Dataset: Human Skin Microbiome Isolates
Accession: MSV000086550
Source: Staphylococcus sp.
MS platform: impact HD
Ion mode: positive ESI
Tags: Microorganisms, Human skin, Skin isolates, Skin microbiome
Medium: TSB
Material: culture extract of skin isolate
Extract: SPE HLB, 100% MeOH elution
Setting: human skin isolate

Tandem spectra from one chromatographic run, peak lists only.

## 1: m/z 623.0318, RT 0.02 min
Peak,m/z,I
1,269.9235,41
2,287.9355,41
3,289.9313,63
4,290.9146,43
5,331.9438,121
6,351.9510,81
7,353.9472,45
8,393.9636,223
9,395.9594,44
10,413.9709,151
11,415.9656,134
12,455.9831,198
13,457.9797,62
14,475.9897,226
15,477.9853,387
16,540.0037,999
17,541.0078,90
18,558.0152,349
19,623.0315,848

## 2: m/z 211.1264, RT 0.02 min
Peak,m/z,I
1,70.0322,367
2,72.0107,59
3,82.0343,43
4,86.0660,258
5,92.9901,58
6,98.0303,351
7,104.9860,103
8,110.0334,101
9,111.9973,62
10,114.0640,321
11,116.9866,109
12,122.9962,365
13,126.0203,59
14,127.0603,84
15,130.9744,60
16,134.9988,230
17,137.0435,40
18,138.1029,722
19,148.9494,41
20,149.0167,47
21,150.9445,58
22,153.0439,122
23,154.0506,999
24,155.0553,103
25,155.1316,101
26,161.0189,65
27,166.0995,58
28,183.1291,444
29,194.0983,52
30,209.1136,49
31,211.1263,530

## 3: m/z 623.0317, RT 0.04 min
Peak,m/z,I
1,269.9225,48
2,287.9361,45
3,289.9307,66
4,290.9158,44
5,331.9442,125
6,351.9515,86
7,353.9462,44
8,393.9635,225
9,413.9710,148
10,415.9669,123
11,455.9828,187
12,457.9783,63
13,475.9890,216
14,477.9851,396
15,540.0042,999
16,541.0074,83
17,558.0142,311
18,623.0315,854

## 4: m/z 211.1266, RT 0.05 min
Peak,m/z,I
1,69.0356,43
2,70.0313,679
3,72.0132,84
4,82.0345,49
5,86.0659,158
6,92.9893,74
7,96.0506,68
8,98.0304,403
9,104.9834,166
10,108.0561,41
11,109.0597,71
12,110.0323,104
13,114.0270,51
14,114.0641,391
15,116.9855,218
16,121.0073,42
17,122.9967,421
18,127.0601,85
19,130.9786,77
20,132.9333,58
21,134.9970,362
22,138.1029,992
23,139.1055,59
24,146.9502,100
25,146.9985,62
26,153.0428,231
27,154.0511,999
28,155.0573,127
29,155.1321,93
30,163.0669,44
31,164.9651,70
32,167.1314,47
33,183.1297,477
34,194.1001,75
35,197.1061,75
36,211.1257,959

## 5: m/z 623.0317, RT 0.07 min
Peak,m/z,I
1,269.9233,50
2,289.9310,66
3,291.9267,44
4,331.9440,123
5,333.9395,40
6,351.9512,89
7,353.9469,40
8,373.9569,45
9,393.9632,223
10,413.9703,144
11,415.9661,136
12,455.9822,210
13,457.9786,68
14,475.9891,219
15,477.9850,383
16,540.0039,999
17,541.0065,88
18,558.0149,325
19,623.0320,854

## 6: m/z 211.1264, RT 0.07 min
Peak,m/z,I
1,70.0318,838
2,72.0122,92
3,72.9028,64
4,86.0649,269
5,86.9739,60
6,98.0306,606
7,104.9837,163
8,110.0327,69
9,112.0001,110
10,114.0638,394
11,116.9863,94
12,122.9969,371
13,125.0459,48
14,127.0229,46
15,127.0616,73
16,130.9760,71
17,132.9831,52
18,134.9478,49
19,134.9992,330
20,137.0091,45
21,137.0453,63
22,138.1028,975
23,139.1057,60
24,140.1185,50
25,153.0092,91
26,153.0453,152
27,154.0506,999
28,155.1308,243
29,161.0189,102
30,164.9649,57
31,166.0998,64
32,170.0746,64
33,183.1286,458
34,194.0980,79
35,209.1131,98
36,211.1268,908

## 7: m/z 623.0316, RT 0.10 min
Peak,m/z,I
1,269.9229,45
2,287.9347,44
3,289.9316,56
4,290.9151,50
5,331.9444,125
6,333.9394,46
7,351.9501,92
8,353.9464,52
9,393.9641,220
10,395.9604,43
11,413.9706,148
12,415.9659,151
13,455.9828,228
14,457.9775,71
15,475.9901,225
16,477.9857,397
17,540.0040,999
18,541.0069,93
19,558.0155,348
20,623.0312,861

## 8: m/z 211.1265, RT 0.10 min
Peak,m/z,I
1,70.0320,492
2,72.0096,87
3,86.0654,175
4,86.9738,60
5,92.9905,71
6,96.0142,49
7,98.0303,349
8,98.0693,46
9,104.9827,81
10,110.0354,45
11,112.0013,88
12,114.0641,297
13,116.9835,83
14,122.9970,217
15,127.0592,111
16,130.9759,57
17,131.9789,50
18,132.9824,66
19,134.9978,301
20,137.0126,48
21,137.0459,44
22,138.1034,804
23,146.9979,41
24,148.9904,60
25,149.0170,53
26,153.0431,166
27,154.0512,999
28,155.0576,67
29,155.1310,139
30,166.1001,41
31,167.1356,48
32,183.1290,291
33,194.0987,89
34,209.1142,45
35,211.1260,755

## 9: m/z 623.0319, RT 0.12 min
Peak,m/z,I
1,269.9232,45
2,287.9357,42
3,289.9315,74
4,290.9160,47
5,291.9268,42
6,331.9433,116
7,333.9397,47
8,351.9510,98
9,353.9474,45
10,373.9563,41
11,393.9634,247
12,395.9590,41
13,413.9710,141
14,415.9666,148
15,455.9824,211
16,457.9799,71
17,475.9900,230
18,477.9852,370
19,540.0037,999
20,541.0067,98
21,558.0144,324
22,623.0319,822

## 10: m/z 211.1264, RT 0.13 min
Peak,m/z,I
1,70.0315,590
2,72.0108,46
3,86.0653,78
4,92.9920,71
5,96.0502,56
6,98.0310,399
7,98.9715,68
8,104.9841,128
9,110.0316,59
10,112.0005,63
11,114.0644,340
12,116.9864,131
13,122.9966,238
14,127.0587,60
15,130.9755,43
16,134.9983,185
17,137.0460,49
18,138.1033,618
19,139.1062,57
20,140.1199,51
21,148.9888,78
22,153.0431,41
23,154.0510,999
24,155.0565,74
25,155.1310,162
26,161.0206,56
27,166.0981,83
28,167.1318,67
29,183.1299,292
30,194.0963,51
31,211.1254,587

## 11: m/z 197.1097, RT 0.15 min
Peak,m/z,I
1,70.0314,432
2,72.0470,92
3,72.9038,85
4,98.0308,260
5,98.9455,157
6,100.0464,112
7,111.9998,65
8,116.9591,82
9,124.0859,528
10,124.9922,101
11,126.0161,42
12,126.0542,67
13,129.9696,41
14,130.9755,59
15,132.9328,121
16,136.9946,60
17,137.0456,61
18,141.1144,184
19,142.9294,76
20,150.9457,196
21,153.0424,217
22,154.0505,999
23,155.0547,79
24,169.1115,352
25,180.0805,68
26,197.1090,383

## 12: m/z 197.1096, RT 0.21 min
Peak,m/z,I
1,67.9028,41
2,70.0319,593
3,72.0476,273
4,72.9045,72
5,84.0490,81
6,98.0307,376
7,98.9463,247
8,100.0445,62
9,114.9172,48
10,116.9422,54
11,116.9590,48
12,121.0058,49
13,124.0857,573
14,124.9939,90
15,126.0536,52
16,132.9330,351
17,134.9753,63
18,137.0468,63
19,141.1138,146
20,142.9290,82
21,146.9523,46
22,150.9449,294
23,152.0847,42
24,153.0441,120
25,154.0510,999
26,155.0064,41
27,155.0537,86
28,155.9509,81
29,165.0135,51
30,169.1110,389
31,180.0799,60
32,197.1101,374

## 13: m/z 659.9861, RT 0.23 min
Peak,m/z,I
1,96.8926,113
2,104.0777,82
3,104.9633,179
4,119.9775,59
5,133.9937,132
6,140.0437,59
7,158.9401,97
8,164.0065,164
9,164.9052,88
10,172.9588,135
11,177.0401,201
12,186.9776,117
13,191.0577,999
14,193.0124,80
15,200.0229,214
16,203.0352,144
17,207.0312,109
18,213.9890,125
19,216.9061,86
20,219.0657,531
21,230.9199,132
22,235.0416,97
23,240.9513,155
24,244.8561,139
25,244.9406,96
26,246.9011,88
27,254.8847,74
28,254.9700,145
29,271.9511,140
30,281.9845,75
31,365.0953,297
32,382.0854,106
33,405.0162,61
34,657.2874,141
35,658.2928,126
36,658.3738,78

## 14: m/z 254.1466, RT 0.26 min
Peak,m/z,I
1,70.0319,47
2,98.0309,133
3,125.0451,236
4,167.0966,385
5,194.1098,102
6,195.0940,999
7,196.0969,73
8,254.1467,83

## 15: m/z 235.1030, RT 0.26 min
Peak,m/z,I
1,70.0320,45
2,82.0209,78
3,83.0287,53
4,93.0148,66
5,110.0438,999
6,111.0466,41
7,154.0513,46
8,162.0808,162
9,166.0400,56
10,207.1064,82
11,217.0916,80
12,235.1031,521

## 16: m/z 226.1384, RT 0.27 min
Peak,m/z,I
1,70.0319,118
2,84.0495,144
3,98.0307,55
4,112.0481,72
5,125.0450,999
6,126.0488,47
7,127.0604,49
8,136.0873,45
9,141.0781,48
10,153.0432,85
11,154.0510,567
12,169.0763,45
13,181.1136,190
14,209.1106,985
15,210.1145,58
16,226.1393,69

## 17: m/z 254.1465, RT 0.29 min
Peak,m/z,I
1,70.0317,45
2,98.0309,120
3,125.0452,230
4,167.0966,385
5,194.1096,103
6,195.0939,999
7,196.0971,73
8,254.1465,86

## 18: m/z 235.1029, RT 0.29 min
Peak,m/z,I
1,70.0317,50
2,82.0208,105
3,83.0287,59
4,93.0147,68
5,110.0435,999
6,121.0130,40
7,146.0364,89
8,154.0506,53
9,162.0806,168
10,166.0394,53
11,207.1058,74
12,217.0908,88
13,235.1029,486

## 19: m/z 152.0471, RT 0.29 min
Peak,m/z,I
1,70.0323,99
2,77.0062,92
3,79.0219,89
4,80.0178,172
5,81.0252,81
6,82.0084,42
7,82.0334,86
8,94.0360,132
9,105.0158,61
10,106.0370,266
11,108.0155,111
12,110.0065,202
13,122.0331,46
14,123.0400,78
15,124.0498,127
16,127.0611,118
17,134.0348,999
18,135.0051,546
19,135.0372,53
20,150.0543,79

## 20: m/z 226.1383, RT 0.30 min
Peak,m/z,I
1,70.0319,164
2,84.0499,141
3,98.0310,46
4,99.0623,40
5,112.0482,69
6,125.0452,999
7,126.0492,54
8,153.0432,79
9,154.0508,496
10,155.0552,45
11,181.0778,45
12,181.1132,188
13,209.1104,773
14,226.1390,45

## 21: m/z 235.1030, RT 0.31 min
Peak,m/z,I
1,70.0317,45
2,82.0210,79
3,83.0292,68
4,93.0153,57
5,110.0435,999
6,111.0463,41
7,121.0131,44
8,128.0237,40
9,146.0365,180
10,154.0507,57
11,162.0804,144
12,166.0387,41
13,207.1057,72
14,217.0907,95
15,235.1030,487

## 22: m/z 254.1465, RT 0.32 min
Peak,m/z,I
1,70.0316,47
2,98.0309,134
3,122.0697,42
4,124.0129,91
5,125.0450,224
6,167.0965,422
7,194.1095,108
8,195.0938,999
9,196.0966,80
10,254.1466,92

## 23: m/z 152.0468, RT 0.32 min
Peak,m/z,I
1,70.0316,111
2,77.0059,73
3,79.0224,80
4,80.0182,135
5,82.0335,78
6,92.9789,46
7,94.0345,118
8,106.0371,248
9,107.0072,49
10,107.0434,59
11,108.0157,96
12,110.0072,396
13,123.0406,64
14,124.0490,78
15,127.0608,76
16,128.0196,49
17,133.0258,40
18,134.0351,999
19,135.0055,891
20,135.0360,53
21,136.0082,50
22,150.0544,98

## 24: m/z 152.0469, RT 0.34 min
Peak,m/z,I
1,70.0322,58
2,77.0059,130
3,79.0221,75
4,80.0177,175
5,81.0252,92
6,82.0332,53
7,94.0348,150
8,106.0366,202
9,108.0152,151
10,110.0066,135
11,123.0421,77
12,124.0497,104
13,127.0602,40
14,133.0262,45
15,134.0350,999
16,135.0054,308
17,135.0366,84
18,150.0536,115

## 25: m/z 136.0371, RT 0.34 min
Peak,m/z,I
1,91.0240,110
2,91.9941,173
3,94.0099,61
4,119.0086,999
5,120.0119,41
6,136.0369,388

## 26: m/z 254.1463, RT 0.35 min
Peak,m/z,I
1,98.0309,115
2,125.0452,223
3,167.0965,405
4,194.1097,130
5,195.0938,999
6,196.0968,72
7,254.1462,94

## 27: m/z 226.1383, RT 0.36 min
Peak,m/z,I
1,70.0317,160
2,84.0495,131
3,112.0483,69
4,125.0449,999
5,126.0491,50
6,136.0876,48
7,153.0428,90
8,154.0509,539
9,181.1132,164
10,209.1104,797
11,210.1136,51
12,226.1384,50

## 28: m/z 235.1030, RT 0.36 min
Peak,m/z,I
1,70.0319,62
2,82.0210,85
3,83.0289,54
4,93.0143,59
5,110.0435,999
6,111.0464,45
7,121.0135,41
8,128.0239,108
9,146.0363,505
10,154.0504,49
11,162.0802,164
12,166.0395,51
13,207.1058,62
14,217.0908,72
15,235.1026,413

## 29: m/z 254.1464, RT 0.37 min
Peak,m/z,I
1,98.0307,127
2,125.0451,228
3,166.1122,46
4,167.0963,455
5,194.1094,158
6,195.0937,999
7,196.0969,77
8,254.1462,109

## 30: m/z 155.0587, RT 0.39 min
Peak,m/z,I
1,70.0315,645
2,82.0334,476
3,83.0406,38
4,85.0084,153
5,95.0300,42
6,97.0483,31
7,98.0305,101
8,99.0624,147
9,110.0314,34
10,114.0140,33
11,124.0368,103
12,127.0607,419
13,130.0394,67
14,136.0525,53
15,153.0415,43
16,155.0589,999

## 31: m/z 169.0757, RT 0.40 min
Peak,m/z,I
1,70.0315,586
2,72.0108,126
3,77.0068,44
4,78.0103,49
5,80.0246,53
6,91.0241,79
7,92.0267,78
8,94.0423,84
9,96.0513,189
10,98.0308,198
11,103.0254,450
12,104.0293,999
13,106.0362,58
14,120.0540,373
15,121.0576,989
16,122.0613,44
17,124.0494,95
18,134.0349,471
19,135.0396,53
20,141.0786,79
21,152.0470,117
22,154.0510,42
23,167.0593,44
24,169.0756,500

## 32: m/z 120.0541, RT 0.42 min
Peak,m/z,I
1,77.0059,461
2,78.0103,57
3,79.0230,43
4,91.0238,418
5,95.0190,124
6,102.0182,108
7,103.0255,999
8,104.0272,81
9,105.0169,110
10,118.0382,135
11,120.0547,118

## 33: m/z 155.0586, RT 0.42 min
Peak,m/z,I
1,70.0318,691
2,71.0355,48
3,82.0338,404
4,83.0406,78
5,85.0078,130
6,95.0308,39
7,98.0307,65
8,99.0615,112
9,108.0401,34
10,114.0147,31
11,123.0277,41
12,124.0374,68
13,127.0611,390
14,130.0415,53
15,138.0305,33
16,153.0416,40
17,155.0585,999

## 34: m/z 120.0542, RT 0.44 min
Peak,m/z,I
1,65.0057,68
2,77.0065,379
3,81.0012,48
4,91.0235,508
5,92.0283,58
6,95.0186,302
7,102.0175,109
8,103.0257,999
9,104.0298,113
10,105.0161,129
11,118.0377,103
12,120.0548,136

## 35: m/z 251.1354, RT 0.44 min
Peak,m/z,I
1,98.0306,95
2,110.0435,276
3,125.0450,214
4,167.0963,305
5,178.1132,91
6,194.1092,54
7,195.0937,999
8,251.1344,48

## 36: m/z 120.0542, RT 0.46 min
Peak,m/z,I
1,77.0064,459
2,91.0236,656
3,95.0190,135
4,102.0176,172
5,103.0252,999
6,104.0284,92
7,105.0158,118
8,105.0415,63
9,118.0358,85
10,120.0541,154

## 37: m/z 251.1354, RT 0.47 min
Peak,m/z,I
1,70.0318,42
2,98.0304,103
3,110.0435,316
4,120.0542,44
5,125.0449,212
6,167.0961,319
7,178.1129,89
8,194.1097,60
9,195.0937,999
10,196.0975,44
11,251.1346,52

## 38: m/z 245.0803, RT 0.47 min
Peak,m/z,I
1,70.0316,65
2,84.0130,48
3,84.0499,53
4,125.0451,560
5,153.0792,153
6,181.0768,999
7,182.0789,51

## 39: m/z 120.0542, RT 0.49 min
Peak,m/z,I
1,65.0046,40
2,77.0059,297
3,91.0235,390
4,95.0194,165
5,102.0182,119
6,103.0254,999
7,104.0280,82
8,105.0169,157
9,118.0387,107
10,120.0544,156

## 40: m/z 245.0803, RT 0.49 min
Peak,m/z,I
1,70.0316,57
2,84.0127,43
3,84.0492,67
4,113.0798,46
5,125.0452,467
6,141.0781,54
7,153.0790,121
8,181.0769,999
9,182.0801,72
10,226.1461,42
